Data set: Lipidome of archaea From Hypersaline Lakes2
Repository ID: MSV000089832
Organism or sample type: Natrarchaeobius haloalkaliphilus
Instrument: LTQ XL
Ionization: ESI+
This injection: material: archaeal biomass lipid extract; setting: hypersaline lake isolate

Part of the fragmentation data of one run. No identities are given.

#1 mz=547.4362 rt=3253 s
# m/z;相対強度
131.1164;0.06
133.0665;1.00
175.2086;0.14
177.1771;0.90
178.1751;0.07
219.1974;0.09
221.1010;0.48
223.1921;0.08
265.2779;0.45
267.3227;0.06
283.2793;0.12
309.1889;0.47
310.1762;0.05
327.3768;0.17
353.3075;0.41
354.4199;0.07
371.3394;0.13
397.2849;0.20
398.2105;0.05
415.3404;0.18
416.3642;0.05
441.3238;0.26
459.3018;0.75
460.4985;0.13
485.2927;0.09
503.4686;0.70
504.5049;0.11
529.4310;0.29

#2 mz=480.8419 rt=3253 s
# m/z;相対強度
97.1088;0.02
199.2463;0.02
207.7944;0.02
221.2823;0.05
243.3046;0.03
251.7773;0.04
273.8295;0.02
300.3698;0.03
305.9940;0.03
313.3893;0.02
319.7483;0.02
329.7829;0.02
335.3228;0.02
341.9721;0.05
357.2619;0.02
364.1624;0.05
380.6920;0.04
385.7381;0.03
394.3371;0.22
394.9392;0.15
400.2163;0.29
459.3375;0.02
460.3174;0.02
462.1406;0.03
463.2613;0.03
469.3640;1.00
470.7024;0.03
474.7923;0.09

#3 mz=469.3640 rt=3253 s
# m/z;相対強度
133.1276;0.05
199.1300;0.19
221.1558;0.24
221.8158;0.04
243.2073;0.18
256.2601;0.09
256.9930;0.03
265.2983;0.06
270.9863;0.14
300.2555;0.12
311.1868;0.02
313.2998;0.07
314.3344;0.03
315.0565;0.06
319.8375;0.06
329.6888;0.11
341.8634;0.08
344.3473;0.05
345.8323;0.06
353.1297;0.04
357.4173;0.08
358.9776;0.07
363.9598;0.06
385.7917;0.05
394.4221;1.00
395.1843;0.14
415.3695;0.04
459.0591;0.12

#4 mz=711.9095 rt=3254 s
# m/z;相対強度
177.1606;0.07
221.1913;0.09
265.1358;0.08
273.8222;0.09
282.2809;0.04
295.8888;0.07
309.1989;0.06
313.3569;0.08
326.3495;0.06
341.9475;0.11
353.3503;0.04
357.2596;0.09
364.0451;0.12
385.7320;0.06
397.2177;0.04
407.8324;0.07
429.8418;0.07
537.8089;0.05
568.7047;0.04
590.9179;0.24
591.6763;0.21
650.2007;0.04
659.1754;0.10
659.8468;0.07
681.2565;0.12
694.4552;0.07
703.1995;1.00
704.2178;0.07

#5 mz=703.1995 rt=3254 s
# m/z;相対強度
177.2242;0.19
221.0006;0.09
229.8308;0.15
240.1213;0.08
265.2117;0.10
283.2832;0.08
295.7563;0.24
309.2618;0.16
317.9838;0.11
341.6865;0.19
353.2731;0.09
357.3322;0.21
363.9402;0.24
386.1787;0.22
407.7573;0.13
426.7642;0.08
429.9203;0.12
496.4623;0.09
527.0056;0.14
562.0178;0.08
569.1465;0.13
578.2479;0.08
582.3696;0.15
591.1359;1.00
592.0005;0.15
636.9388;0.14
659.5235;0.14
681.4241;0.29

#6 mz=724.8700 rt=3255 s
# m/z;相対強度
177.1018;0.17
221.1874;0.20
243.1843;0.10
251.7500;0.34
265.2910;0.13
273.7238;0.18
309.2853;0.13
339.6630;0.22
353.1835;0.12
355.0076;0.15
376.8214;0.12
397.3717;0.10
398.7368;0.10
399.4892;0.11
506.4439;0.10
538.1331;0.13
582.3668;0.18
591.1342;1.00
592.2144;0.18
671.8960;0.13
672.6786;0.15
694.1859;0.25
695.2072;0.08
696.5109;0.08
707.8646;0.15
715.5468;0.36
716.2761;0.87
717.1017;0.12

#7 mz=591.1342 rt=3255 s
# m/z;相対強度
177.1611;0.29
208.2188;0.08
221.2375;0.40
222.1416;0.05
223.0426;0.16
239.2758;0.10
251.7370;0.49
265.2968;0.37
274.0074;0.35
282.1351;0.07
287.1301;0.06
295.8525;0.16
309.2095;0.17
318.1688;0.11
326.2358;0.23
338.6715;0.07
383.9407;0.08
397.3289;0.09
481.0855;0.07
494.5231;0.08
529.4709;0.07
547.0203;0.22
560.8616;0.09
569.1157;0.28
569.8519;0.07
570.5240;0.05
573.3227;0.15
582.6348;1.00

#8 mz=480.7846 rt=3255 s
# m/z;相対強度
177.1900;0.02
207.8552;0.02
221.2464;0.07
273.7948;0.03
300.2767;0.02
306.0282;0.03
313.3470;0.02
319.8790;0.02
320.6927;0.02
329.7134;0.02
335.3611;0.03
341.9518;0.07
359.2623;0.02
363.8336;0.04
380.9174;0.04
385.8426;0.02
394.4835;0.38
395.2340;0.05
400.2007;0.29
401.3978;0.02
407.8747;0.02
410.6754;0.02
459.1938;0.03
460.3629;0.02
461.3923;0.04
469.3491;1.00
470.9887;0.03
474.8505;0.09

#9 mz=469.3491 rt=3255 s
# m/z;相対強度
199.1657;0.20
200.0560;0.04
221.2487;0.31
222.2579;0.05
243.2484;0.21
256.9544;0.04
265.2420;0.05
271.0216;0.12
285.8090;0.12
286.7595;0.05
300.3378;0.20
313.3425;0.08
315.2351;0.14
319.7951;0.05
342.0072;0.08
346.0826;0.05
357.2287;0.04
363.7953;0.12
373.8281;0.05
388.0521;0.05
388.7408;0.09
389.3835;0.05
392.2301;0.06
394.3385;1.00
394.9589;0.66
407.8239;0.06
458.7526;0.15
459.5473;0.06

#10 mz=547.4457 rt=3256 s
# m/z;相対強度
133.1003;0.90
134.1586;0.05
175.1533;0.12
177.2190;1.00
219.2568;0.10
221.1064;0.40
223.2516;0.07
263.1847;0.05
265.2117;0.44
283.2236;0.14
309.2411;0.43
310.2484;0.06
327.3424;0.15
353.2802;0.33
354.2934;0.07
371.3551;0.15
397.2564;0.23
398.2837;0.05
415.3893;0.20
441.3368;0.29
442.4525;0.07
459.2953;0.59
460.4031;0.15
485.3867;0.08
503.4855;0.67
504.4600;0.11
529.4407;0.23
530.5508;0.07

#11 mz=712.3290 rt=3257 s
# m/z;相対強度
177.1831;0.05
221.2519;0.07
265.2417;0.05
273.8600;0.07
295.9529;0.04
309.2387;0.04
313.3900;0.05
319.6882;0.03
341.9295;0.08
353.3742;0.03
357.2300;0.08
364.0372;0.08
385.9271;0.09
407.7541;0.06
524.5931;0.04
538.0964;0.04
568.7692;0.04
590.9053;0.18
591.6829;0.16
650.0484;0.03
659.3268;0.09
680.9599;0.05
681.8307;0.05
693.7466;0.04
694.5510;0.04
696.4680;0.03
703.2673;1.00
704.2314;0.09

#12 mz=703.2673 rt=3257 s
# m/z;相対強度
177.1916;0.13
178.2181;0.15
221.2057;0.31
229.7421;0.32
251.7577;0.48
273.8489;0.45
282.3470;0.24
295.9396;0.34
309.1920;0.35
341.8593;1.00
357.2045;0.54
363.9496;0.76
385.7866;0.16
407.8933;0.19
427.8932;0.20
429.8409;0.13
547.0641;0.24
562.0069;0.19
577.4334;0.14
582.4322;0.40
590.9053;0.91
591.6693;0.56
605.8423;0.16
612.6178;0.13
658.9354;0.37
659.5843;0.15
672.1523;0.13
680.9526;0.33

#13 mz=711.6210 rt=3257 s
# m/z;相対強度
177.1545;0.19
221.1681;0.18
229.8361;0.22
243.2782;0.10
265.2446;0.15
295.8088;0.12
309.2445;0.13
313.2958;0.14
320.0506;0.15
326.3588;0.10
341.9167;0.23
353.2256;0.15
357.3322;0.20
363.7845;0.20
385.9073;0.21
408.0062;0.19
568.8476;0.11
591.1808;0.84
592.1194;0.20
659.2595;0.29
681.3055;0.36
693.1089;0.10
694.2563;0.17
695.0285;0.12
696.5964;0.09
702.4058;0.09
703.0629;1.00
703.7068;0.47

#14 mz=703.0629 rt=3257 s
# m/z;相対強度
177.2255;0.52
221.2187;0.41
229.8724;0.49
251.7582;0.28
265.1860;0.46
272.7584;0.24
282.3088;0.45
313.2372;0.30
317.0523;0.22
318.0535;0.82
319.8889;0.52
341.9473;1.00
353.4121;0.28
357.0102;0.43
363.8654;0.99
383.8180;0.27
385.6794;0.61
407.4350;0.31
471.7772;0.24
562.1324;0.22
582.3347;0.21
590.9649;0.87
591.5995;0.52
606.5333;0.44
637.0829;0.44
679.4161;0.21
680.9657;0.71
683.6774;0.40

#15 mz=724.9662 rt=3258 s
# m/z;相対強度
177.2183;0.12
221.1913;0.17
265.1300;0.12
282.2831;0.07
283.2842;0.06
309.2142;0.11
317.8436;0.11
326.2969;0.07
353.2573;0.10
354.9495;0.09
355.6789;0.06
383.3364;0.12
399.0692;0.11
421.0677;0.10
442.8753;0.08
449.9565;0.06
591.1691;0.73
592.1512;0.11
641.1152;0.07
672.1070;0.20
693.7466;0.07
694.4288;0.13
695.3610;0.08
696.5717;0.07
708.2761;0.08
715.1805;0.14
716.2532;1.00
717.2661;0.08

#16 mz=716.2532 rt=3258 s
# m/z;相対強度
177.1290;0.09
178.1915;0.08
199.1890;0.24
251.7627;0.08
265.3031;0.08
273.7962;0.10
333.0591;0.09
339.0112;0.09
353.1932;0.08
354.9804;0.09
362.3313;0.12
370.3139;0.13
377.1619;0.11
420.7593;0.07
433.5027;0.09
449.9248;0.07
477.1889;0.10
547.0392;0.07
550.4616;0.10
569.0925;0.13
590.9060;1.00
591.6072;0.28
594.6724;0.07
650.1664;0.08
671.8579;0.15
672.4862;0.12
694.1384;0.37
706.8151;0.17

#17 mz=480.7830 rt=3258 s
# m/z;相対強度
97.1056;0.05
133.1547;0.04
177.2082;0.05
243.2950;0.08
251.7377;0.10
273.7932;0.07
285.7981;0.04
300.3449;0.06
305.9705;0.05
313.3303;0.05
315.1184;0.04
319.9617;0.05
335.2842;0.06
341.8219;0.07
357.3469;0.04
364.0966;0.14
381.0226;0.06
385.7411;0.06
400.2084;0.64
410.1648;0.04
445.4494;0.06
460.3928;0.07
461.3471;0.06
462.2278;0.07
463.2019;0.05
464.2286;0.04
469.0277;1.00
474.7195;0.21

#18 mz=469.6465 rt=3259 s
# m/z;相対強度
155.1951;0.03
177.2095;0.07
221.2235;0.17
243.1595;0.12
251.8332;0.03
256.2878;0.04
265.2106;0.07
271.1129;0.12
273.7885;0.03
287.1468;0.02
300.3097;0.14
311.1076;0.04
313.2953;0.05
314.9189;0.08
319.8750;0.09
341.9716;0.12
358.7944;0.04
360.0795;0.06
363.8752;0.07
385.8538;0.09
389.3017;0.02
394.4325;1.00
395.2331;0.13
396.0780;0.02
397.4000;0.04
407.8941;0.02
459.1448;0.14
461.9810;0.02

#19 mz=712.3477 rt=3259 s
# m/z;相対強度
177.1995;0.11
221.1537;0.13
229.8240;0.12
265.2036;0.09
273.7206;0.12
282.2876;0.06
295.9402;0.08
313.3263;0.11
317.8172;0.07
319.9984;0.07
341.7555;0.09
353.2155;0.07
357.2673;0.13
364.0115;0.12
385.7943;0.09
386.4518;0.06
408.0439;0.07
582.3366;0.08
591.1537;0.49
592.1081;0.07
659.2843;0.17
660.2996;0.06
681.3492;0.14
693.2505;0.07
694.3830;0.06
702.3802;0.08
703.0280;1.00
703.7106;0.70

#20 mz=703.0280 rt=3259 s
# m/z;相対強度
177.1364;0.13
221.1604;0.24
229.8310;0.16
243.3054;0.11
251.8384;0.23
265.2049;0.10
272.9881;0.08
295.7755;0.08
313.3226;0.12
317.6950;0.07
320.1021;0.14
341.8768;0.29
353.3020;0.07
357.3597;0.20
361.1245;0.06
363.7197;0.17
385.8946;0.08
397.3725;0.08
407.8203;0.27
524.5789;0.10
568.6982;0.09
582.5499;0.13
583.9490;0.06
591.0736;1.00
621.2031;0.07
659.1156;0.20
660.1607;0.09
681.0858;0.29

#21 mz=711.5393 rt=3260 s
# m/z;相対強度
177.1816;0.13
207.8613;0.06
221.1927;0.19
229.8335;0.12
265.2347;0.13
273.8598;0.15
282.2521;0.08
295.8799;0.10
309.2959;0.12
313.2711;0.16
317.9474;0.07
319.9602;0.09
341.9996;0.19
357.2765;0.19
363.9392;0.23
385.7969;0.12
407.9241;0.12
568.6717;0.08
582.1447;0.08
591.1279;0.70
592.1359;0.09
658.9727;0.10
659.7231;0.10
680.9902;0.12
681.7978;0.08
693.7037;0.07
694.6993;0.12
703.2138;1.00

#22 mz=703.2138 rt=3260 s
# m/z;相対強度
177.0894;0.23
221.1458;0.15
265.3164;0.17
273.8520;0.12
295.8398;0.15
300.3160;0.12
309.2126;0.23
317.7718;0.36
319.8162;0.18
341.9711;0.49
357.1743;0.25
363.8566;0.40
383.7195;0.11
385.7871;0.25
405.7783;0.25
407.1992;0.12
429.8999;0.27
448.8332;0.16
493.7745;0.13
494.5781;0.11
495.8575;0.14
516.1598;0.18
568.8475;0.31
590.9521;1.00
637.1494;0.18
650.1677;0.11
659.0515;0.30
681.1144;0.27

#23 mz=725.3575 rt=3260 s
# m/z;相対強度
177.1467;0.11
207.7541;0.06
221.2386;0.18
265.2198;0.10
273.8804;0.10
309.2338;0.08
353.3884;0.06
354.7651;0.08
355.8361;0.06
376.9301;0.10
383.0558;0.07
383.9751;0.08
398.9999;0.12
421.4996;0.06
471.1768;0.06
582.4999;0.08
590.9444;0.43
591.6097;0.39
650.2772;0.06
663.3297;0.06
672.0233;0.10
672.7758;0.07
694.1962;0.12
695.0485;0.06
708.1794;0.11
714.9114;0.14
716.0639;1.00
716.7486;0.48

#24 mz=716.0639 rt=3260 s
# m/z;相対強度
177.2295;0.10
221.2164;0.35
229.7752;0.16
243.2689;0.21
251.8110;0.24
273.7337;0.18
282.2904;0.12
316.9102;0.10
339.7043;0.17
353.0938;0.15
377.0847;0.11
383.4710;0.10
449.9076;0.11
451.4959;0.11
471.4817;0.14
472.2424;0.14
476.0192;0.10
485.4736;0.12
514.0943;0.14
533.7199;0.10
581.8171;0.10
590.9963;1.00
591.6336;0.29
596.8445;0.13
618.0251;0.10
640.9750;0.11
672.2272;0.27
694.2203;0.47

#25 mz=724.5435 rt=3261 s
# m/z;相対強度
207.7623;0.09
221.1144;0.23
265.2357;0.23
273.6953;0.15
282.2622;0.10
309.3075;0.12
326.3379;0.08
339.3440;0.21
353.3539;0.12
354.7684;0.14
376.9445;0.21
382.8895;0.11
399.0702;0.15
420.9638;0.12
494.0628;0.09
591.2065;1.00
592.2289;0.16
596.9820;0.11
619.0378;0.09
672.2707;0.21
673.0571;0.09
694.2461;0.24
696.6262;0.11
707.4962;0.14
708.4603;0.09
714.9326;0.14
716.0140;0.50
716.7574;0.25

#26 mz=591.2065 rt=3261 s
# m/z;相対強度
133.1563;0.20
175.1244;0.11
178.9733;0.09
229.9417;0.42
251.8056;0.90
252.7762;0.15
267.1572;0.06
273.9209;1.00
274.7684;0.23
309.3284;0.22
317.8084;0.25
327.3556;0.07
339.9258;0.06
353.7708;0.12
361.8522;0.07
384.3813;0.07
388.2659;0.08
397.4024;0.18
520.6443;0.08
538.8260;0.27
547.0363;0.16
547.6550;0.34
560.4739;0.08
568.7415;0.36
569.3743;0.12
575.3880;0.15
582.7254;0.64
583.5283;0.22

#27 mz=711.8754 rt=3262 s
# m/z;相対強度
221.1476;0.17
229.7378;0.12
265.1957;0.10
282.1953;0.07
309.1864;0.10
313.3401;0.13
317.9368;0.06
319.8972;0.07
341.9248;0.17
353.3642;0.06
357.2313;0.15
363.9523;0.22
385.9537;0.15
407.7151;0.07
568.8492;0.08
590.9669;0.31
591.6645;0.21
592.6925;0.06
637.2036;0.06
659.2636;0.16
660.3383;0.05
681.0311;0.09
681.7314;0.10
693.1346;0.06
694.3535;0.10
701.2094;0.08
702.9612;1.00
703.7164;0.56

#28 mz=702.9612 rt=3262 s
# m/z;相対強度
207.7751;0.12
221.2647;0.22
238.1402;0.11
250.7320;0.09
251.8239;0.23
265.2931;0.13
273.8802;0.20
282.2828;0.11
284.3213;0.11
309.2655;0.17
313.3355;0.18
319.8898;0.10
326.3084;0.11
341.8157;0.35
363.8524;0.40
385.7856;0.17
407.7530;0.27
524.6011;0.11
538.5962;0.14
568.7877;0.24
577.1604;0.23
582.7956;0.27
591.0769;1.00
592.1244;0.23
605.7108;0.12
659.0177;0.29
659.6771;0.11
681.2966;0.34

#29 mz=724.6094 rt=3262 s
# m/z;相対強度
177.1520;0.21
207.7843;0.11
221.1666;0.24
265.2276;0.18
273.7087;0.19
282.3197;0.10
295.8871;0.15
309.2571;0.15
317.9347;0.10
326.3145;0.10
339.3640;0.20
353.3311;0.11
354.8518;0.26
376.8175;0.19
383.1973;0.15
398.8894;0.19
420.9112;0.09
515.9849;0.16
550.5687;0.10
582.0628;0.10
591.1735;1.00
592.0991;0.13
672.2346;0.30
694.1957;0.32
696.5735;0.11
707.6884;0.23
715.1895;0.17
716.2219;0.85

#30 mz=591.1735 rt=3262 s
# m/z;相対強度
133.1596;0.60
185.9599;0.12
199.2200;0.21
207.9231;0.19
221.1732;0.39
229.7419;0.60
243.2919;0.55
265.2729;0.25
274.2780;0.36
284.3139;0.14
295.7800;0.12
309.1941;0.22
326.3666;0.15
353.3779;0.30
361.8317;0.15
398.4203;0.19
405.6514;0.16
406.2832;0.16
450.4549;0.13
484.4638;0.14
493.9914;0.19
514.8741;0.19
525.3828;0.30
529.3845;0.30
547.0325;0.35
569.1315;0.95
570.2357;0.25
582.5060;1.00

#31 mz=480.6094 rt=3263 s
# m/z;相対強度
97.0680;0.06
133.1222;0.05
199.2147;0.04
207.8783;0.05
221.2198;0.11
235.1243;0.04
269.2403;0.04
273.8925;0.05
295.9408;0.04
300.3309;0.05
305.7925;0.06
319.7578;0.04
335.3736;0.04
341.9792;0.10
363.9509;0.09
380.7421;0.05
395.6555;0.05
400.2126;0.55
407.7860;0.06
410.0848;0.04
459.2941;0.05
461.4384;0.04
462.2003;0.05
463.1783;0.05
469.0150;1.00
469.6848;0.99
470.9408;0.06
474.6902;0.09

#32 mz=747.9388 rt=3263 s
# m/z;相対強度
177.1606;0.17
221.1419;0.27
243.2371;0.09
265.2767;0.13
273.8477;0.20
282.2728;0.10
309.2713;0.17
326.1891;0.09
341.2692;0.18
353.1786;0.14
355.9604;0.31
377.8238;0.12
378.4613;0.15
385.2913;0.23
399.7244;0.14
421.8035;0.13
552.5780;0.10
612.8885;0.39
613.5818;0.37
695.1849;0.20
696.4069;0.09
717.2790;0.34
730.1108;0.24
731.2519;0.10
738.5686;0.13
739.2330;1.00
740.3381;0.15
745.6142;0.09

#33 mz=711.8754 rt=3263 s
# m/z;相対強度
177.2246;0.12
221.1031;0.14
265.2249;0.12
273.8693;0.14
295.7165;0.11
309.2792;0.11
313.3553;0.11
317.8248;0.09
319.8958;0.09
326.3444;0.07
341.8032;0.15
353.3886;0.08
357.2905;0.14
364.0018;0.20
386.0865;0.14
407.9911;0.15
429.6539;0.07
480.5041;0.07
591.1443;0.52
592.1054;0.11
650.1232;0.08
659.1489;0.18
680.9877;0.07
681.8237;0.11
693.2320;0.07
694.5908;0.13
702.9850;1.00
703.7283;0.64

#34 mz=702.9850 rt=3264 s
# m/z;相対強度
177.1617;0.10
199.0600;0.07
219.2611;0.11
221.2153;0.30
229.8901;0.26
273.7972;0.17
295.9032;0.17
319.8370;0.14
326.3740;0.08
341.9013;0.49
357.1478;0.13
363.8991;0.28
385.8604;0.20
399.2937;0.09
480.4487;0.08
496.4263;0.08
524.7292;0.11
568.8435;0.19
577.0579;0.19
591.0750;1.00
605.9269;0.13
649.9780;0.18
652.4601;0.07
658.9207;0.10
679.5927;0.09
681.0476;0.19
683.8216;0.14
696.5119;0.07

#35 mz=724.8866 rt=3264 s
# m/z;相対強度
177.2127;0.16
221.1235;0.23
265.2629;0.16
273.8581;0.22
309.2089;0.12
354.9132;0.24
377.0408;0.21
383.2981;0.20
397.3130;0.09
398.7577;0.18
449.9378;0.09
494.0248;0.08
559.8436;0.09
582.1849;0.09
591.1425;1.00
592.0640;0.21
603.6334;0.09
662.9936;0.11
672.0328;0.19
672.7311;0.16
693.9516;0.16
694.8431;0.15
696.4380;0.08
707.2509;0.10
707.9109;0.12
715.0662;0.17
716.0709;0.96
716.8575;0.24

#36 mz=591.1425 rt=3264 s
# m/z;相対強度
177.1786;0.25
194.2441;0.07
207.9227;0.11
228.9425;0.30
229.8440;1.00
243.0656;0.26
251.9903;0.63
265.2838;0.12
274.3422;0.16
282.9235;0.20
296.0323;0.36
309.3480;0.17
384.7381;0.10
405.7616;0.09
406.3721;0.16
426.7349;0.07
427.9473;0.16
437.0476;0.09
450.1472;0.33
494.3841;0.16
516.4084;0.14
524.8984;0.13
538.4460;0.32
546.8296;0.38
547.8568;0.29
570.1534;0.07
582.3596;0.55
583.0726;0.29

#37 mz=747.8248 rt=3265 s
# m/z;相対強度
177.1634;0.15
221.2066;0.27
229.8522;0.23
251.8687;0.17
265.2057;0.14
273.7237;0.11
295.8228;0.15
309.2786;0.10
341.3200;0.15
353.3107;0.13
355.7584;0.19
377.9511;0.28
383.7219;0.08
385.3124;0.17
400.0215;0.17
422.1259;0.11
596.4605;0.09
612.9164;0.33
613.6161;0.35
695.2358;0.27
696.3782;0.11
716.9471;0.15
717.8671;0.12
730.3143;0.10
737.9168;0.15
739.2443;1.00
740.4444;0.09
745.9109;0.08

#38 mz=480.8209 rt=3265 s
# m/z;相対強度
177.1016;0.02
221.2816;0.04
229.8382;0.04
243.0704;0.02
251.7930;0.03
265.1941;0.02
273.7027;0.02
276.7798;0.02
287.2793;0.02
305.9495;0.02
335.3095;0.02
341.7040;0.02
357.3471;0.03
363.7885;0.03
380.8431;0.04
385.9352;0.03
395.2534;0.08
396.0367;0.02
400.0863;0.24
400.9653;0.03
407.8018;0.02
459.9494;0.04
462.1311;0.05
463.2097;0.02
469.3210;1.00
470.7577;0.04
472.7485;0.02
474.8791;0.12

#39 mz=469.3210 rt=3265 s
# m/z;相対強度
177.2066;0.13
221.2202;0.23
243.2897;0.12
256.2929;0.05
265.3284;0.04
269.0904;0.03
271.0814;0.17
285.7522;0.07
287.2787;0.04
300.3180;0.13
313.3291;0.04
315.1646;0.05
319.7617;0.05
329.8399;0.08
331.0513;0.05
333.4087;0.02
341.7525;0.04
353.3358;0.02
357.3163;0.03
363.9466;0.05
385.8456;0.04
388.7224;0.11
394.4164;1.00
395.2600;0.17
395.9573;0.04
415.4364;0.02
458.9331;0.09
461.4603;0.02

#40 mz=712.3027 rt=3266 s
# m/z;相対強度
221.1673;0.06
265.2976;0.04
273.8348;0.06
295.7635;0.04
309.2922;0.05
313.3181;0.05
317.7481;0.04
320.0798;0.04
341.8985;0.08
353.3087;0.03
357.2982;0.07
363.9613;0.09
385.7155;0.05
386.4581;0.04
537.9440;0.03
568.8743;0.04
582.1843;0.03
590.9252;0.16
591.6462;0.14
658.8961;0.06
659.7789;0.06
680.9240;0.05
681.6799;0.05
693.8356;0.05
694.7670;0.06
701.9774;0.05
703.1982;1.00
704.2055;0.13

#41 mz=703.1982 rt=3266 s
# m/z;相対強度
177.1460;0.14
199.2175;0.13
207.7752;0.13
221.1861;0.33
229.8118;0.09
243.2244;0.15
251.8849;0.14
265.2398;0.11
282.3044;0.15
309.3298;0.07
313.2987;0.19
319.8498;0.17
326.4048;0.10
327.1683;0.08
341.7873;0.24
342.3915;0.08
363.8242;0.24
385.9321;0.18
428.0227;0.07
429.9334;0.08
538.5466;0.09
547.0039;0.08
577.1992;0.13
591.2133;1.00
592.0463;0.11
659.3364;0.25
679.5688;0.11
681.4321;0.19

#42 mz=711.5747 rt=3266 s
# m/z;相対強度
177.1804;0.21
199.1585;0.08
221.1813;0.22
251.8230;0.18
265.2180;0.16
309.2527;0.14
313.3394;0.12
317.7515;0.10
319.9417;0.16
341.9785;0.22
353.1342;0.11
357.2664;0.21
363.7142;0.21
364.4191;0.08
385.8636;0.17
408.0116;0.15
429.9706;0.10
524.5804;0.09
568.7835;0.12
569.7298;0.09
591.1977;0.94
592.1188;0.16
659.2286;0.31
681.2847;0.28
693.3582;0.10
694.3158;0.22
703.0052;1.00
703.6852;0.58

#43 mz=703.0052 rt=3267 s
# m/z;相対強度
177.0175;0.16
221.1717;0.19
251.8085;0.37
265.3017;0.13
273.8832;0.40
297.7672;0.10
309.3712;0.15
319.9304;0.58
326.3411;0.15
341.8604;0.45
353.0108;0.17
357.4128;0.23
361.8648;0.15
363.8448;0.52
385.3831;0.15
397.3524;0.13
408.0803;0.32
430.5298;0.14
463.8106;0.17
569.0359;0.34
582.3353;0.26
591.1826;1.00
659.1879;0.30
679.3198;0.10
679.9963;0.15
680.9556;0.12
681.9829;0.11
683.4537;0.13

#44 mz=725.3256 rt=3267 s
# m/z;相対強度
177.1277;0.13
207.7852;0.07
221.2522;0.11
251.8290;0.08
265.2535;0.12
273.8695;0.15
282.3161;0.07
309.1676;0.08
340.3165;0.06
353.1447;0.06
354.9487;0.11
377.0529;0.15
383.2294;0.10
397.3505;0.06
398.7465;0.08
582.3461;0.06
591.1431;0.56
592.0710;0.11
662.7286;0.07
672.1739;0.13
673.2568;0.08
694.3674;0.13
695.1734;0.06
706.7505;0.08
707.6087;0.12
715.3294;0.16
716.2663;1.00
717.3771;0.13

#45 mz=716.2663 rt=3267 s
# m/z;相対強度
199.0948;0.24
229.9978;0.32
240.1190;0.14
243.2378;0.18
265.3146;0.13
274.1510;0.21
295.9195;0.13
309.1100;0.17
317.8323;0.15
327.4027;0.21
339.3022;0.15
353.4008;0.31
376.9064;0.21
397.2548;0.16
398.9554;0.31
426.6960;0.13
442.7086;0.19
481.0330;0.19
547.2700;0.16
582.5240;0.16
586.4968;0.14
590.9059;1.00
591.6027;0.18
663.2401;0.17
671.9129;0.68
672.8471;0.25
694.1541;0.76
696.6263;0.23

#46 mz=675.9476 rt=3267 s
# m/z;相対強度
177.1928;0.03
221.1621;0.04
273.8235;0.04
282.2993;0.02
295.8810;0.04
328.0547;0.03
371.7228;0.02
406.1789;0.02
407.2322;0.02
516.1422;0.03
525.0937;0.11
538.5314;0.02
568.9902;0.05
569.6960;0.03
586.8741;0.03
614.2316;0.02
623.3616;0.02
644.8640;0.04
648.6638;0.03
649.2819;0.80
650.2903;0.14
656.2946;0.13
657.9238;1.00
658.7224;0.88
659.6544;0.09
665.7626;0.07
666.9495;0.15
667.7513;0.07

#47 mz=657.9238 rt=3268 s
# m/z;相対強度
207.7916;0.12
221.2337;0.17
229.8313;0.33
243.1629;0.09
265.3217;0.08
268.3327;0.11
273.7436;0.14
295.8594;0.16
309.3403;0.10
311.3229;0.35
312.3484;0.07
317.8416;0.06
340.8916;0.16
355.2513;0.11
362.9199;0.34
385.0647;0.18
397.2621;0.07
399.2573;0.16
472.8288;0.11
522.5521;0.09
525.0242;1.00
575.4394;0.07
613.8499;0.17
614.5934;0.12
635.8082;0.26
647.3104;0.06
648.8909;0.14
649.5652;0.11

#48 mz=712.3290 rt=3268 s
# m/z;相対強度
177.1796;0.07
199.1684;0.04
221.2161;0.05
251.7993;0.06
265.2364;0.06
273.7456;0.09
295.7820;0.05
309.2639;0.04
313.2902;0.07
317.8383;0.05
319.9972;0.04
341.9946;0.08
353.2384;0.04
357.3244;0.07
363.9247;0.09
385.7868;0.07
407.9151;0.04
591.1645;0.26
592.0411;0.04
659.2483;0.10
660.3756;0.04
681.2977;0.07
682.3687;0.04
693.3310;0.04
694.1632;0.06
702.0391;0.05
703.2520;1.00
704.3096;0.11

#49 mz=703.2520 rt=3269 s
# m/z;相対強度
177.2286;0.15
221.2172;0.48
229.8145;0.29
243.0887;0.17
251.9783;0.29
265.2256;0.37
273.7714;0.18
295.0963;0.14
295.8054;0.16
313.3597;0.36
319.8455;0.23
341.8127;0.46
357.2184;0.45
363.8791;0.93
383.6610;0.14
407.9285;0.20
428.7935;0.24
429.7525;0.17
473.1577;0.13
515.9802;0.17
524.6881;0.15
569.5285;0.17
582.5886;0.19
591.2555;1.00
592.0892;0.14
650.1575;0.16
659.2559;0.32
681.1891;0.39

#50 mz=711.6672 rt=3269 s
# m/z;相対強度
177.2017;0.14
221.0647;0.18
229.8690;0.13
251.8640;0.17
265.2493;0.15
295.7836;0.11
309.2299;0.12
313.3901;0.12
319.9668;0.09
341.8677;0.24
357.2781;0.16
363.9374;0.20
385.9311;0.22
493.8822;0.08
568.6899;0.10
582.2257;0.08
590.8824;0.40
591.6483;0.38
650.0670;0.08
659.0317;0.12
659.7077;0.13
680.9604;0.17
681.7397;0.10
693.8419;0.10
694.9019;0.13
701.9680;0.09
703.0399;1.00
703.8057;0.34

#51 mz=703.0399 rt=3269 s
# m/z;相対強度
177.1867;0.32
199.2415;0.11
221.1708;0.49
229.7928;0.15
295.7696;0.42
318.1289;0.13
319.6957;0.29
339.8859;0.21
341.7179;0.20
353.2039;0.12
357.3936;0.28
363.7388;0.54
385.8205;0.22
407.8791;0.30
436.4794;0.12
459.5575;0.12
472.3394;0.12
480.1454;0.16
524.6071;0.25
583.4518;0.17
591.0483;1.00
591.8915;0.10
592.8620;0.11
605.9686;0.11
650.1935;0.14
656.8164;0.13
680.8062;0.44
692.3600;0.21
